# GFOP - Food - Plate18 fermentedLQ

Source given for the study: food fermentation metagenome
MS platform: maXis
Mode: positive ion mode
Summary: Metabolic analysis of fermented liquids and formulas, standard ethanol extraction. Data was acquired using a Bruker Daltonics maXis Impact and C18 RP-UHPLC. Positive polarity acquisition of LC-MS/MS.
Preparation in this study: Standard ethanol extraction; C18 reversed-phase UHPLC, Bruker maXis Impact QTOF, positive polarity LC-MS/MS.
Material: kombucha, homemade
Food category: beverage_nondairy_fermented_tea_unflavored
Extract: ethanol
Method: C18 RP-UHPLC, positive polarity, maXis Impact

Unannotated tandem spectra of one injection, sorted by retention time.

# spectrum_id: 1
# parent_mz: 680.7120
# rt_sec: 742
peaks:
680.7152=100,
496.3242=14,
612.4137=14,
108.0886=13,
438.2827=12,
137.1087=11,
117.0909=11,
554.3671=9,
447.2927=9,
186.1227=9,
641.4307=9,
583.3884=9,
389.2504=8,
409.2657=8,
175.1338=8,
525.3505=8,
554.8695=8,
467.3031=7,
429.2838=7,
487.3236=7,
467.8088=7,
380.2471=6,
612.9258=6,
166.1290=6,
351.2152=6,
670.4457=6,
157.1197=5,
115.0763=5,
342.2190=5,
496.8351=5,
409.7673=5,
437.2789=5,
400.2615=5,
583.8926=5,
505.3506=4,
621.4164=4

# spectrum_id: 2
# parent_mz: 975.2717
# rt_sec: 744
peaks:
919.3016=100,
919.6387=76,
918.9668=61,
919.9705=37,
920.3074=28,
920.6389=9,
200.2359=7,
919.1442=3,
920.9769=2,
920.2266=2

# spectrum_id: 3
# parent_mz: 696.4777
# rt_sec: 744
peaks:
694.9740=100,
554.3706=5,
696.4804=5,
525.3523=4,
496.3293=4,
583.3917=4,
438.2914=4,
612.4149=3,
641.4358=3,
467.3084=3,
409.2676=3,
554.8721=3,
380.2453=3,
583.8924=2,
670.4558=2,
612.9129=2,
525.8533=2,
641.9373=2,
435.2852=2,
679.4577=2,
467.8102=2,
496.8349=2,
670.9588=2,
409.7669=2,
584.3914=2,
380.7473=2,
438.7876=1,
447.2932=1,
474.3148=1,
351.2288=1,
694.7130=1,
694.8427=1,
505.3347=1,
415.9401=1

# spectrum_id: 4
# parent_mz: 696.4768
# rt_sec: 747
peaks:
694.9736=100,
438.2866=4,
525.3504=4,
496.3295=4,
696.4797=4,
554.3728=4,
612.4137=4,
583.3920=4,
467.3077=4,
641.4348=3,
409.2687=3,
554.8724=3,
525.8521=3,
612.9155=2,
496.8289=2,
583.8943=2,
380.2463=2,
467.8120=2,
438.7931=2,
670.4562=2,
679.4604=2,
389.2505=2,
447.2915=2,
694.7115=1,
670.9592=1,
641.9394=1,
351.2241=1,
473.9804=1,
621.4143=1,
468.3110=1,
563.3749=1,
613.4155=1,
505.3352=1

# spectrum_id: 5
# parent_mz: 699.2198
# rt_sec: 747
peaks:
695.7271=100,
695.9773=54,
695.4768=49,
696.2269=26,
695.2242=11,
696.4774=8,
696.7242=3,
694.9813=2,
699.2243=2,
695.6072=1,
696.9722=1

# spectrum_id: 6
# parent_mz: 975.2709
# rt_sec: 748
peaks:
919.3037=100,
919.6375=83,
918.9692=62,
919.9734=48,
920.3088=23,
920.6356=13,
200.2378=9,
694.9740=5,
695.2294=4,
919.1687=4,
919.8719=3,
920.9777=3,
918.2608=2,
920.1394=2

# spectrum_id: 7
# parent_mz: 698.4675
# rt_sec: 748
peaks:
695.2244=100,
695.4761=98,
694.9738=52,
695.7268=51,
695.9771=28,
696.2288=12,
696.4789=4,
696.7285=1,
695.3367=1,
695.0947=1

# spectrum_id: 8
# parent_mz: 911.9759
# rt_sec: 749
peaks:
496.3302=100,
467.3095=90,
525.3496=84,
438.2867=83,
554.3714=80,
409.2674=76,
583.3931=71,
612.4150=70,
641.4338=55,
525.8536=50,
554.8741=47,
583.8936=45,
380.2457=45,
467.8113=43,
496.8329=40,
438.7894=38,
670.4540=38,
699.4741=38,
186.1237=37,
117.0916=35,
641.9342=34,
175.1330=32,
612.9151=29,
409.7693=29,
447.2933=28,
670.9572=27,
853.5855=26,
795.5409=26,
389.2513=26,
351.2250=24,
233.1754=23,
728.4930=23,
699.9778=23,
157.1203=22,
505.3362=22,
737.5011=22

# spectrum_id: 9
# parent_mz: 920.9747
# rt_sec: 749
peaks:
919.3026=100,
918.9680=66,
920.9733=2,
583.3922=2,
467.3092=2,
496.3307=2,
525.3505=2,
554.3713=2,
612.4116=2,
438.2895=2,
641.4348=2,
554.8745=2,
583.8944=2,
670.4530=2,
612.9166=2,
409.2674=1,
525.8522=1,
911.6254=1,
641.9347=1,
670.9576=1,
699.4755=1,
496.8309=1,
467.8102=1,
699.9797=1

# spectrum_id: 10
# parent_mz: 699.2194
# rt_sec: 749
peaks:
695.7258=100,
695.9769=58,
695.4760=56,
696.2286=26,
695.2244=10,
696.4761=8,
696.7272=3,
695.8448=2

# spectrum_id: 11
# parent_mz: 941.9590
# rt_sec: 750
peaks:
919.3046=100,
918.9687=68,
919.6380=65,
919.9736=43,
920.3123=25,
938.6530=16,
938.3182=13,
938.9818=13,
939.3165=11,
920.6347=7,
919.4526=4,
939.6415=3,
186.1258=3,
939.9625=3,
695.2209=2,
939.5508=2,
695.4749=2,
101.0700=2,
641.4339=2,
496.3260=2,
920.2064=2,
695.9728=2,
695.7253=2,
920.9669=2,
920.7584=2

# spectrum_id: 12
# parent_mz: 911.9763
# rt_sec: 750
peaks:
496.3275=100,
467.3084=96,
525.3498=91,
554.3710=90,
438.2868=87,
583.3930=68,
409.2673=65,
612.4147=60,
380.2467=55,
496.8312=53,
641.4340=51,
525.8516=47,
467.8108=47,
583.8934=47,
554.8731=44,
670.4530=42,
612.9142=42,
117.0911=39,
641.9334=36,
438.7910=36,
447.2918=35,
175.1330=35,
670.9557=34,
699.4749=33,
186.1248=33,
409.7679=30,
853.5847=29,
389.2519=28,
699.9777=28,
728.4966=27,
233.1750=26,
351.2248=26,
505.3340=26,
99.0810=25,
157.1214=25,
737.5005=24

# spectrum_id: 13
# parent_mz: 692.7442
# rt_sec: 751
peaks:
554.3721=100,
583.3934=87,
525.3511=83,
409.2671=81,
467.3076=77,
496.3300=75,
380.2448=67,
438.2882=65,
612.4143=61,
612.9155=60,
641.4362=56,
496.8311=56,
435.2869=54,
525.8553=51,
438.7890=49,
670.4556=46,
447.2909=45,
473.9792=45,
583.8919=45,
554.8749=43,
389.2522=41,
415.9422=41,
409.7681=40,
351.2244=39,
467.8092=37,
670.9557=36,
454.9695=35,
396.9255=32,
679.4625=32,
474.3156=32,
493.3292=32,
380.7473=32,
468.3137=31,
371.2392=31,
505.3312=28,
641.9355=27

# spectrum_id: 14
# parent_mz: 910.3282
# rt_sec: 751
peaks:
467.3078=100,
496.3282=97,
438.2888=95,
554.3716=94,
525.3511=90,
583.3920=77,
409.2670=76,
641.4346=69,
612.4133=61,
525.8521=58,
670.4575=56,
175.1333=53,
583.8959=52,
380.2461=51,
467.8122=47,
554.8745=47,
117.0911=46,
496.8311=44,
447.2946=44,
612.9174=43,
438.7888=40,
641.9362=37,
186.1238=36,
409.7689=35,
670.9528=32,
157.1225=31,
157.1039=29,
853.5878=29,
699.4750=29,
389.2499=28,
505.3347=27,
233.1750=27,
728.9968=26,
351.2254=26,
215.1447=26,
115.0765=25

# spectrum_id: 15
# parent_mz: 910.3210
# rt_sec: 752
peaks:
467.3091=100,
496.3304=98,
525.3510=83,
438.2874=77,
554.3701=76,
583.3909=63,
409.2654=63,
612.4138=53,
467.8117=53,
641.4341=50,
496.8319=48,
380.2452=47,
525.8534=45,
583.8951=44,
554.8729=43,
438.7905=39,
117.0921=39,
670.4532=38,
447.2928=35,
409.7691=32,
175.1319=32,
186.1247=32,
612.9149=32,
641.9347=30,
699.9771=26,
699.4767=26,
389.2504=25,
233.1750=24,
853.5860=23,
157.1222=23,
157.1038=23,
670.9518=22,
351.2239=22,
728.4987=22,
497.3307=21,
505.3344=21

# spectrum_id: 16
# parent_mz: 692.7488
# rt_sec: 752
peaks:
554.3718=100,
583.3928=95,
525.3502=93,
496.3308=93,
467.3082=91,
438.2869=89,
409.2678=82,
554.8727=70,
612.4152=70,
380.2465=62,
641.4339=61,
447.2931=58,
583.8937=58,
415.9379=56,
416.2740=56,
496.8297=51,
641.9392=50,
467.8097=49,
612.9177=48,
525.8518=46,
438.7923=46,
435.2856=45,
679.4592=43,
409.7681=41,
389.2521=40,
670.4555=40,
454.9689=38,
474.3151=38,
351.2231=37,
473.9761=37,
380.7506=37,
493.3274=32,
670.9572=32,
377.2434=32,
621.4214=32,
371.2403=30

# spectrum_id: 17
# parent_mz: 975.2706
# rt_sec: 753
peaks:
919.3035=100,
919.6373=91,
918.9700=77,
919.9705=52,
920.3079=18,
200.2367=13,
920.6353=11,
695.2145=4,
920.9758=3,
919.4328=3,
920.5646=3,
919.5464=3

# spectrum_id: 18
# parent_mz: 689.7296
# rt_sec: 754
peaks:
409.2682=100,
554.3703=92,
525.3507=87,
496.3301=86,
467.3071=81,
438.2882=81,
380.2448=79,
612.4103=70,
583.3936=68,
641.4365=55,
525.8533=54,
554.8726=54,
670.4555=52,
435.2841=52,
583.8943=49,
447.2945=48,
679.4584=47,
389.2495=44,
438.7904=44,
415.9417=43,
612.9148=42,
473.9814=41,
351.2256=41,
493.3263=41,
496.8328=41,
409.7669=39,
641.9380=37,
454.9684=35,
467.8121=35,
670.9575=33,
416.2704=32,
377.2444=30,
371.2411=30,
380.7491=29,
175.1306=29,
493.6629=28

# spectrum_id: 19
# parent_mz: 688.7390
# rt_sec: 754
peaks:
409.2650=100,
438.2869=67,
435.2857=66,
583.3939=64,
554.3681=63,
380.2456=62,
415.9380=61,
525.3499=58,
447.2921=56,
496.3279=56,
545.3644=49,
438.7892=49,
467.3093=49,
641.4348=46,
351.2252=46,
454.9699=45,
389.2507=42,
554.8695=41,
612.4102=40,
670.4560=39,
583.8913=37,
474.3129=36,
467.8094=35,
117.0916=35,
679.4605=35,
175.1343=35,
429.2813=35,
380.7473=34,
157.1036=34,
493.6623=34,
416.2753=33,
473.9815=32,
612.9165=32,
186.1247=31,
641.9324=31,
512.6775=30

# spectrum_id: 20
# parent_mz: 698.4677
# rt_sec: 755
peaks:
695.2246=100,
695.4755=94,
695.7256=54,
694.9739=53,
695.9777=28,
696.2274=11,
696.4818=5,
695.3615=1,
696.7336=1

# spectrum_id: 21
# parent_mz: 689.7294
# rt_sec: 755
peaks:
409.2675=100,
438.2876=100,
467.3087=92,
583.3922=82,
525.3474=78,
496.3293=74,
612.4128=68,
554.3706=65,
380.2470=62,
447.2912=56,
554.8734=54,
435.2844=49,
409.7702=48,
641.4366=46,
467.8128=45,
438.7888=45,
583.8959=45,
612.9167=44,
496.8332=44,
389.2524=42,
473.9839=42,
371.2420=38,
415.9372=37,
641.9349=36,
493.3304=36,
679.4611=34,
670.4539=33,
454.9678=32,
532.0240=32,
117.0906=32,
380.7464=30,
416.2709=30,
670.9539=29,
505.3322=29,
563.3776=28,
513.0112=28

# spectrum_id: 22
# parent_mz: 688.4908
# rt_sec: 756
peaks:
438.2889=100,
409.2661=86,
467.3104=77,
380.2441=72,
525.3483=70,
435.2870=65,
496.3304=63,
454.9681=60,
473.9823=57,
554.3741=55,
371.2416=52,
467.8090=49,
583.3957=49,
415.9402=49,
351.2251=47,
447.2929=45,
554.8740=44,
493.3319=42,
409.7696=40,
389.2489=39,
186.1263=38,
612.4140=37,
474.3148=36,
487.3196=36,
512.6772=36,
641.4284=35,
496.8364=33,
525.8502=33,
313.2000=33,
117.0911=33,
583.8929=32,
516.3423=32,
505.3354=30,
545.3673=29,
641.9438=29,
612.9131=29

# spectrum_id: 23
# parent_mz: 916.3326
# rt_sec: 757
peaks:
496.3284=100,
554.3719=95,
525.3508=87,
583.3926=85,
467.3080=76,
612.4131=74,
438.2869=72,
641.4342=70,
583.8945=61,
554.8736=61,
525.8521=60,
409.2680=57,
670.4542=57,
641.9353=55,
612.9145=54,
467.8102=52,
496.8312=52,
670.9558=42,
699.4760=41,
911.6271=37,
699.9800=37,
438.7905=35,
853.5847=34,
380.2469=33,
584.3964=31,
117.0910=30,
613.4169=29,
728.9976=29,
728.4959=28,
447.2933=28,
737.5041=27,
642.4359=26,
795.5406=26,
186.1235=26,
526.3549=25,
409.7698=23

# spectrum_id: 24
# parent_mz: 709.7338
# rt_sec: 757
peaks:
695.2244=100,
694.9742=91,
695.4762=71,
695.7286=60,
709.7357=57,
695.9766=16,
696.2394=8,
525.3547=8,
706.1566=7,
290.1613=6,
438.2960=5

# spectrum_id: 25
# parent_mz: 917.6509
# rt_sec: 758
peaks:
496.3285=100,
525.3502=90,
554.3705=90,
583.3917=86,
467.3089=83,
612.4130=77,
641.4337=69,
438.2870=66,
554.8729=62,
525.8533=58,
670.4550=57,
612.9145=50,
467.8108=49,
641.9377=48,
583.8944=48,
496.8315=48,
409.2659=47,
670.9561=43,
699.4749=38,
911.6265=37,
853.5860=36,
699.9775=32,
438.7890=32,
380.2454=31,
737.5023=29,
728.4963=29,
447.2954=28,
728.9974=28,
117.0914=25,
795.5463=25,
613.4177=24,
584.3940=24,
409.7687=24,
912.6256=23,
186.1244=23,
505.3337=22

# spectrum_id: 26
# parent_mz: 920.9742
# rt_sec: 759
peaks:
919.3025=100,
918.9676=66,
920.9717=2,
496.3310=2,
554.3721=2,
583.3929=2,
525.3505=2,
467.3079=2,
612.4138=2,
438.2874=2,
554.8714=2,
583.8943=1,
525.8530=1,
612.9147=1,
670.4550=1,
409.2665=1,
641.4337=1,
496.8319=1,
699.4739=1,
641.9352=1,
467.8114=1

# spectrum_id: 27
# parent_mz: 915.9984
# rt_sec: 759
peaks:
467.3094=100,
525.3515=99,
554.3708=93,
496.3299=93,
583.3928=89,
612.4123=84,
525.8521=72,
554.8730=70,
438.2880=69,
641.4328=67,
641.9338=62,
496.8317=61,
409.2674=60,
670.4561=59,
583.8937=58,
612.9161=56,
467.8094=51,
699.4743=46,
670.9568=44,
438.7894=41,
699.9762=39,
853.5838=38,
911.6301=38,
380.2457=37,
409.7682=36,
642.4387=31,
584.3958=31,
186.1237=30,
728.4957=30,
117.0914=29,
737.5026=28,
447.2940=26,
613.4179=25,
175.1328=25,
757.5192=25,
99.0812=25

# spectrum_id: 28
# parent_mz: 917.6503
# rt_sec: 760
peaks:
525.3510=100,
496.3293=91,
554.3705=90,
467.3091=89,
583.3927=79,
641.4341=71,
612.4135=66,
438.2873=64,
525.8517=56,
554.8724=54,
409.2672=54,
670.4568=53,
612.9147=50,
496.8318=48,
583.8944=48,
641.9340=45,
699.4778=42,
467.8107=39,
670.9586=39,
911.6288=37,
853.5811=35,
438.7881=34,
699.9791=32,
728.4943=29,
795.5423=27,
117.0917=26,
380.2447=25,
505.3361=25,
737.5002=24,
447.2936=23,
757.5190=22,
175.1336=22,
642.4387=22,
679.4598=22,
854.5905=21,
409.7690=21

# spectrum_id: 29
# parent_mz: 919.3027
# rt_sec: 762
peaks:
919.3026=100,
525.3521=3,
554.3712=3,
496.3297=3,
583.3904=3,
467.3080=3,
612.4136=3,
438.2874=2,
641.4338=2,
554.8726=2,
583.8945=2,
670.4534=2,
612.9156=2,
525.8515=2,
496.8311=2,
641.9337=2,
409.2666=1,
699.4748=1,
467.8108=1,
911.6268=1,
853.5858=1,
380.2461=1,
670.9556=1,
728.4964=1,
438.7900=1,
186.1246=1,
729.0013=1,
699.9772=1,
737.5018=1,
795.5411=1,
175.1330=1,
117.0910=1,
447.2936=1,
757.5200=1,
584.3961=1,
409.7675=1

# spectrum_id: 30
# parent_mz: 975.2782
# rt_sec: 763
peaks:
919.3021=100,
919.6379=94,
918.9670=74,
919.9726=51,
920.3064=22,
920.6426=15,
200.2371=11,
695.2243=5,
921.3074=3,
919.4105=3

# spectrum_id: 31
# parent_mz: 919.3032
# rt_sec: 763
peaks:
919.3024=100,
525.3504=3,
496.3302=3,
554.3713=3,
467.3076=3,
583.3923=3,
612.4141=2,
438.2891=2,
641.4332=2,
670.4550=2,
409.2646=2,
525.8522=2,
554.8726=2,
583.8943=2,
612.9150=2,
670.9556=2,
496.8314=1,
641.9348=1,
699.4754=1,
467.8110=1,
728.4965=1,
853.5867=1,
911.6287=1,
186.1238=1,
117.0905=1,
380.2470=1,
699.9777=1,
728.9987=1,
438.7857=1,
795.5455=1,
99.0806=1,
175.1326=1,
737.5035=1,
613.4158=1,
157.1229=1,
409.7669=1

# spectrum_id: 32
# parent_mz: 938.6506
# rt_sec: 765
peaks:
919.3023=100,
919.6360=81,
918.9697=69,
938.6484=63,
919.9750=48,
920.2988=23,
496.3318=7,
612.9158=5,
612.4227=5,
554.3724=5,
525.3451=4,
409.2657=4,
919.3953=4,
695.2173=4,
920.6556=4,
351.2245=4,
438.2899=4,
583.3861=4,
583.8984=3,
175.1342=3,
911.6499=3,
157.1216=3,
695.4713=3,
920.9828=3,
186.1286=3,
641.4324=3,
525.8535=3,
613.4201=3,
99.0807=3,
380.2432=3,
438.7857=3,
694.9821=3,
737.4733=2

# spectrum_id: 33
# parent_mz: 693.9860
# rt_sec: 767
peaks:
554.3729=100,
525.3528=92,
467.3087=91,
438.2891=88,
496.3289=86,
583.3922=69,
380.2456=66,
409.2677=64,
554.8741=62,
612.4130=59,
641.4355=58,
525.8531=52,
641.9354=48,
583.8956=47,
447.2931=46,
467.8120=46,
670.4525=45,
679.4621=44,
496.8328=43,
438.7914=39,
380.7486=35,
584.3912=32,
612.9135=32,
389.2533=31,
670.9562=31,
415.9411=30,
351.2238=30,
435.2854=28,
474.3148=26,
409.7686=26,
497.3304=26

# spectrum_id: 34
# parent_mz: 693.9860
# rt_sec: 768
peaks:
467.3087=100,
525.3511=89,
554.3709=86,
496.3287=85,
438.2877=76,
583.3928=73,
409.2658=71,
612.4147=69,
525.8522=69,
641.4360=67,
554.8738=61,
583.8932=55,
612.9192=55,
496.8322=49,
670.4568=49,
447.2953=46,
380.2462=45,
679.4603=43,
409.7692=43,
438.7888=41,
389.2521=39,
415.9409=38,
467.8127=35,
435.2849=30,
641.9355=30,
555.3786=28,
642.4362=27,
351.2258=26,
670.9601=25,
526.3562=25,
487.3239=25,
505.3350=25,
621.4190=24

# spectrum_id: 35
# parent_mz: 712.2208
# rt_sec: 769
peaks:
695.2253=100,
709.9873=85,
709.7359=83,
695.4757=81,
694.9759=59,
710.2415=47,
709.4849=47,
695.7258=43,
695.9792=30,
710.4838=17,
696.2250=8,
612.4175=5,
525.3527=5,
613.9239=4

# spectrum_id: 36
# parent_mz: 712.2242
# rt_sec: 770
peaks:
709.7341=100,
709.9899=86,
695.4727=82,
695.2274=73,
709.4834=62,
710.2374=51,
694.9727=38,
695.7281=37,
710.4879=36,
695.9828=22,
438.7857=5,
696.4799=4,
380.2500=4,
695.0785=4

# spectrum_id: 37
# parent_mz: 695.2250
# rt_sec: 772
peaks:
695.2248=100,
583.3916=3,
554.3693=3,
409.2671=3,
525.3497=3,
467.3093=3,
612.4152=3,
496.3310=3,
438.2890=2,
554.8715=2,
641.4351=2,
525.8538=2,
583.8953=2,
438.7893=2,
670.4575=2,
380.2476=1,
679.4620=1,
435.2850=1,
496.8329=1,
447.2944=1,
467.8104=1,
409.7679=1,
415.9390=1,
641.9347=1,
612.9235=1,
351.2252=1,
389.2508=1,
670.9578=1,
621.4163=1,
371.2416=1

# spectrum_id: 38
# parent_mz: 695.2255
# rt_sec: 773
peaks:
695.2254=100,
496.3306=3,
525.3503=3,
554.3708=3,
409.2678=3,
438.2865=2,
583.3943=2,
612.4154=2,
641.4340=2,
467.3115=2,
380.2456=2,
583.8934=2,
554.8701=2,
525.8559=2,
612.9163=1,
467.8121=1,
641.9373=1,
496.8326=1,
679.4598=1,
447.2968=1,
670.4521=1,
473.9794=1,
438.7889=1,
409.7683=1,
435.2886=1,
186.1247=1,
454.9699=1,
493.3265=1,
389.2529=1,
415.9392=1

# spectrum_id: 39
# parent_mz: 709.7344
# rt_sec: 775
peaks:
709.7342=100,
695.4790=41,
695.2214=40,
694.9734=33,
695.7252=21,
696.2281=9,
695.9748=7,
554.3663=6,
583.3794=5,
473.9684=5,
117.0899=4,
371.2425=4,
438.2885=4,
435.2813=4,
706.4860=4,
496.8391=3,
695.8857=3,
525.3552=3,
496.3318=3,
467.3064=3,
707.5288=3,
641.4346=3,
699.9833=3,
706.8306=3

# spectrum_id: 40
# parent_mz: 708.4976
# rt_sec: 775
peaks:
695.4722=100,
695.2275=94,
694.9730=65,
695.7311=32,
409.2714=27,
438.2911=20,
467.3080=20,
695.9865=14,
380.2486=14,
415.9402=13,
706.4733=12,
554.8811=11,
158.9642=11,
496.3242=11,
679.4645=11,
554.3598=11,
467.8086=10,
454.9701=9,
641.9310=9
